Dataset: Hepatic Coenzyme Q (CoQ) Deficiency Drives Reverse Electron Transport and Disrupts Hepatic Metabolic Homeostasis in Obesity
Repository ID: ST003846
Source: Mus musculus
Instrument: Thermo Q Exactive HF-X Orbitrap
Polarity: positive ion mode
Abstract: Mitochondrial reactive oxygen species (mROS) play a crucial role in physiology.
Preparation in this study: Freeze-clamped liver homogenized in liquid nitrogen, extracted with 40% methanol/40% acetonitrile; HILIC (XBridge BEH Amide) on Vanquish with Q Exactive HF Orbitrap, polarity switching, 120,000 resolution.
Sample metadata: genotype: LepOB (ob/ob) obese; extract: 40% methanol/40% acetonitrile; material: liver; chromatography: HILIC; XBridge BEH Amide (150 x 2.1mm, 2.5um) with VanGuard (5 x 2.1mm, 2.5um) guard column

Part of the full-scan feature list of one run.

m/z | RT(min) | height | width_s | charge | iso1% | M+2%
350.896 | 8.50 | 3.2e4 | 33 | - | - | -
362.929 | 8.50 | 2.6e4 | 48 | - | - | -
344.880 | 8.50 | 2.6e4 | 48 | - | - | -
374.858 | 8.50 | 2.4e4 | 31 | - | - | -
416.868 | 8.50 | 2.3e4 | 31 | - | - | -
144.063 | 8.50 | 2.2e4 | 32 | - | - | -
157.084 | 8.50 | 2.0e4 | 88 | - | - | -
250.892 | 8.50 | 1.7e4 | 31 | - | - | -
280.926 | 8.50 | 1.7e4 | 47 | - | - | -
440.830 | 8.50 | 1.6e4 | 28 | - | - | -
234.197 | 8.50 | 1.4e4 | 69 | - | - | -
150.113 | 8.53 | 1.4e4 | 145 | - | - | -
162.076 | 8.55 | 1.5e5 | 6 | - | - | -
144.066 | 8.55 | 4.9e4 | 6 | - | - | -
133.134 | 8.55 | 2.2e4 | 114 | - | - | -
176.983 | 8.55 | 2.2e4 | 71 | - | - | -
305.955 | 8.55 | 1.5e4 | 10 | - | - | -
232.013 | 8.55 | 1.4e4 | 6 | - | - | -
116.986 | 8.57 | 6.2e4 | 66 | - | - | -
199.991 | 8.57 | 4.9e4 | 10 | - | - | -
116.035 | 8.57 | 4.7e4 | 10 | - | - | -
88.040 | 8.57 | 3.8e4 | 10 | - | - | -
275.977 | 8.57 | 2.4e4 | 11 | - | - | -
250.949 | 8.57 | 1.8e4 | 33 | - | - | -
182.026 | 8.57 | 1.5e4 | 36 | - | - | -
178.009 | 8.60 | 7.7e4 | 12 | - | - | -
268.893 | 8.60 | 6.8e4 | 36 | - | - | -
249.986 | 8.60 | 6.5e4 | 10 | - | - | -
159.016 | 8.60 | 5.0e4 | 70 | - | - | -
239.983 | 8.60 | 3.1e4 | 8 | - | - | -
213.018 | 8.60 | 2.8e4 | 8 | - | - | -
253.995 | 8.60 | 2.7e4 | 8 | - | - | -
172.944 | 8.60 | 2.6e4 | 40 | - | - | -
251.981 | 8.60 | 2.4e4 | 10 | - | - | -
187.003 | 8.60 | 2.0e4 | 35 | - | - | -
140.032 | 8.60 | 1.9e4 | 69 | - | - | -
230.991 | 8.60 | 1.9e4 | 10 | - | - | -
201.027 | 8.63 | 4.7e4 | 56 | - | - | -
179.035 | 8.63 | 3.0e4 | 9 | - | - | -
137.984 | 8.63 | 2.5e4 | 57 | - | - | -
256.964 | 8.63 | 2.2e4 | 50 | - | - | -
233.966 | 8.63 | 2.0e4 | 10 | - | - | -
139.988 | 8.63 | 1.9e4 | 83 | - | - | -
120.983 | 8.63 | 1.5e4 | 52 | - | - | -
402.882 | 8.63 | 1.4e4 | 27 | - | - | -
222.005 | 8.65 | 9.1e4 | 51 | - | - | -
350.181 | 8.65 | 7.7e4 | 6 | - | - | -
111.092 | 8.65 | 4.8e4 | 557 | - | - | -
106.087 | 8.65 | 3.4e4 | 109 | - | - | -
297.991 | 8.65 | 3.3e4 | 46 | - | - | -
231.084 | 8.65 | 2.6e4 | 42 | - | - | -
183.025 | 8.65 | 2.1e4 | 47 | - | - | -
181.974 | 8.65 | 2.1e4 | 48 | - | - | -
166.052 | 8.65 | 1.8e4 | 88 | - | - | -
279.942 | 8.65 | 1.4e4 | 36 | - | - | -
317.115 | 8.65 | 1.4e4 | 28 | - | - | -
178.123 | 8.67 | 1.3e5 | 141 | - | - | -
255.981 | 8.67 | 2.9e4 | 48 | - | - | -
238.915 | 8.67 | 2.4e4 | 38 | - | - | -
392.907 | 8.67 | 1.9e4 | 31 | - | - | -
195.018 | 8.67 | 1.8e4 | 40 | - | - | -
420.971 | 8.67 | 1.4e4 | 33 | - | - | -
147.992 | 8.67 | 1.4e4 | 19 | - | - | -
158.997 | 8.70 | 1.3e5 | 52 | - | - | -
198.989 | 8.70 | 1.3e5 | 58 | - | - | -
96.958 | 8.70 | 6.3e4 | 91 | - | - | -
302.974 | 8.70 | 5.9e4 | 38 | - | - | -
386.890 | 8.70 | 2.2e4 | 36 | - | - | -
182.024 | 8.70 | 1.6e4 | 47 | - | - | -
213.970 | 8.72 | 2.9e4 | 41 | - | - | -
214.954 | 8.72 | 2.4e4 | 44 | - | - | -
171.960 | 8.72 | 2.2e4 | 44 | - | - | -
198.089 | 8.74 | 1.6e5 | 7 | - | - | -
376.145 | 8.74 | 8.5e4 | 12 | - | - | -
381.100 | 8.74 | 5.7e4 | 10 | - | - | -
179.055 | 8.74 | 4.5e4 | 7 | - | - | -
403.082 | 8.74 | 3.0e4 | 7 | - | - | -
162.006 | 8.74 | 2.6e4 | 44 | - | - | -
197.066 | 8.74 | 2.2e4 | 7 | - | - | -
139.972 | 8.74 | 2.1e4 | 40 | - | - | -
167.049 | 8.74 | 2.0e4 | 72 | - | - | -
140.999 | 8.74 | 1.8e4 | 103 | - | - | -
359.118 | 8.74 | 1.7e4 | 7 | - | - | -
212.936 | 8.74 | 1.5e4 | 36 | - | - | -
185.022 | 8.77 | 4.9e4 | 77 | - | - | -
338.968 | 8.77 | 3.6e4 | 41 | - | - | -
320.918 | 8.77 | 3.0e4 | 40 | - | - | -
402.921 | 8.77 | 1.8e4 | 36 | - | - | -
426.988 | 8.77 | 1.6e4 | 20 | - | - | -
444.932 | 8.77 | 1.6e4 | 33 | - | - | -
159.008 | 8.77 | 1.6e4 | 48 | - | - | -
410.851 | 8.77 | 1.6e4 | 30 | - | - | -
177.007 | 8.80 | 1.1e5 | 55 | - | - | -
218.034 | 8.80 | 9.5e4 | 54 | - | - | -
296.957 | 8.80 | 3.5e4 | 38 | - | - | -
278.908 | 8.80 | 2.6e4 | 38 | - | - | -
180.150 | 8.80 | 1.8e4 | 203 | - | - | -
236.897 | 8.80 | 1.5e4 | 31 | - | - | -
810.134 | 8.82 | 1.7e5 | 6 | - | - | -
130.933 | 8.82 | 2.8e4 | 38 | - | - | -
266.160 | 8.82 | 2.7e4 | 6 | - | - | -
102.969 | 8.82 | 2.2e4 | 56 | - | - | -
378.960 | 8.82 | 1.8e4 | 36 | - | - | -
136.074 | 8.84 | 3.2e4 | 90 | - | - | -
309.129 | 8.84 | 2.0e4 | 12 | - | - | -
229.118 | 8.87 | 5.7e4 | 6 | - | - | -
205.082 | 8.87 | 3.6e4 | 6 | - | - | -
414.016 | 8.89 | 8.5e4 | 7 | - | - | -
349.068 | 8.89 | 8.3e4 | 6 | - | - | -
331.111 | 8.89 | 6.0e4 | 6 | - | - | -
468.021 | 8.89 | 5.9e4 | 6 | - | - | -
427.044 | 8.89 | 5.7e4 | 6 | - | - | -
426.010 | 8.89 | 5.2e4 | 7 | - | - | -
446.039 | 8.89 | 4.9e4 | 7 | - | - | -
490.002 | 8.89 | 4.4e4 | 6 | - | - | -
288.105 | 8.89 | 3.3e4 | 10 | - | - | -
255.182 | 8.89 | 3.1e4 | 25 | - | - | -
142.006 | 8.89 | 2.2e4 | 57 | - | - | -
395.196 | 8.89 | 1.9e4 | 21 | - | - | -
274.975 | 8.89 | 1.4e4 | 17 | - | - | -
187.058 | 8.91 | 3.8e4 | 24 | - | - | -
109.077 | 8.91 | 1.6e4 | 69 | - | - | -
182.165 | 8.91 | 1.5e4 | 52 | - | - | -
158.165 | 8.94 | 1.7e4 | 89 | - | - | -
519.071 | 8.96 | 7.1e4 | 6 | - | - | -
110.072 | 8.96 | 5.5e4 | 8 | - | - | -
156.113 | 8.96 | 4.5e4 | 78 | - | - | -
126.103 | 8.96 | 3.5e4 | 37 | - | - | -
272.943 | 8.96 | 2.2e4 | 6 | - | - | -
323.102 | 8.96 | 1.7e4 | 10 | - | - | -
130.098 | 8.96 | 1.4e4 | 72 | - | - | -
251.995 | 8.99 | 1.7e5 | 7 | - | - | -
177.033 | 8.99 | 1.6e5 | 13 | - | - | -
238.967 | 8.99 | 1.3e5 | 7 | - | - | -
404.175 | 8.99 | 1.2e5 | 11 | 1 | 20 | -
430.162 | 8.99 | 1.0e5 | 37 | - | - | -
388.999 | 8.99 | 9.7e4 | 6 | - | - | -
345.084 | 8.99 | 9.1e4 | 11 | - | - | -
314.953 | 8.99 | 8.8e4 | 7 | - | - | -
292.971 | 8.99 | 6.0e4 | 7 | - | - | -
468.095 | 8.99 | 5.8e4 | 11 | - | - | -
270.989 | 8.99 | 5.7e4 | 7 | - | - | -
218.975 | 8.99 | 5.1e4 | 7 | - | - | -
232.950 | 8.99 | 5.0e4 | 7 | - | - | -
336.934 | 8.99 | 4.8e4 | 7 | - | - | -
142.939 | 8.99 | 4.7e4 | 7 | - | - | -
306.130 | 8.99 | 3.7e4 | 7 | - | - | -
198.974 | 8.99 | 3.6e4 | 7 | - | - | -
169.059 | 8.99 | 3.2e4 | 25 | - | - | -
273.977 | 8.99 | 2.5e4 | 6 | - | - | -
427.095 | 8.99 | 2.2e4 | 14 | - | - | -
294.925 | 8.99 | 2.1e4 | 6 | - | - | -
140.107 | 8.99 | 1.9e4 | 200 | - | - | -
450.084 | 8.99 | 1.8e4 | 11 | - | - | -
157.061 | 8.99 | 1.8e4 | 30 | - | - | -
250.960 | 8.99 | 1.6e4 | 6 | - | - | -
221.090 | 8.99 | 1.6e4 | 64 | - | - | -
144.919 | 8.99 | 1.5e4 | 48 | - | - | -
209.102 | 8.99 | 1.5e4 | 28 | - | - | -
225.087 | 8.99 | 1.4e4 | 65 | - | - | -
152.071 | 9.01 | 1.3e5 | 634 | - | - | -
572.236 | 9.01 | 3.4e4 | 13 | - | - | -
381.298 | 9.01 | 3.4e4 | 69 | - | - | -
260.949 | 9.01 | 2.8e4 | 6 | - | - | -
298.187 | 9.01 | 2.7e4 | 69 | - | - | -
457.161 | 9.01 | 2.6e4 | 18 | - | - | -
204.913 | 9.01 | 2.1e4 | 6 | - | - | -
278.959 | 9.01 | 2.0e4 | 5 | - | - | -
474.188 | 9.01 | 1.5e4 | 10 | - | - | -
229.050 | 9.03 | 5.1e4 | 66 | - | - | -
296.116 | 9.03 | 5.0e4 | 11 | - | - | -
501.199 | 9.03 | 5.0e4 | 15 | - | - | -
289.071 | 9.03 | 4.3e4 | 128 | - | - | -
116.071 | 9.03 | 2.5e4 | 27 | - | - | -
174.113 | 9.03 | 2.4e4 | 17 | - | - | -
278.106 | 9.03 | 1.9e4 | 41 | - | - | -
159.077 | 9.03 | 1.8e4 | 11 | - | - | -
102.055 | 9.03 | 1.7e4 | 30 | - | - | -
643.273 | 9.03 | 1.7e4 | 10 | - | - | -
141.066 | 9.03 | 1.5e4 | 53 | - | - | -
193.144 | 9.03 | 1.4e4 | 82 | - | - | -
580.015 | 9.05 | 3.6e4 | 10 | - | - | -
226.108 | 9.05 | 2.9e4 | 11 | - | - | -
166.086 | 9.05 | 2.6e4 | 190 | - | - | -
528.199 | 9.05 | 1.8e4 | 22 | - | - | -
72.082 | 9.05 | 1.7e4 | 68 | - | - | -
197.989 | 9.05 | 1.7e4 | 10 | - | - | -
206.067 | 9.05 | 1.6e4 | 59 | - | - | -
146.081 | 9.05 | 1.6e4 | 27 | - | - | -
170.118 | 9.05 | 1.6e4 | 69 | - | - | -
284.134 | 9.05 | 1.5e4 | 37 | - | - | -
157.123 | 9.05 | 1.5e4 | 43 | - | - | -
109.102 | 9.05 | 1.5e4 | 37 | - | - | -
205.086 | 9.08 | 2.0e5 | 237 | - | - | -
374.129 | 9.08 | 1.7e5 | 6 | - | - | -
542.069 | 9.08 | 1.5e5 | 6 | - | - | -
337.143 | 9.08 | 1.1e5 | 10 | 1 | 24 | -
708.081 | 9.08 | 1.1e5 | 6 | - | - | -
266.160 | 9.08 | 1.1e5 | 7 | - | - | -
524.058 | 9.08 | 1.0e5 | 6 | - | - | -
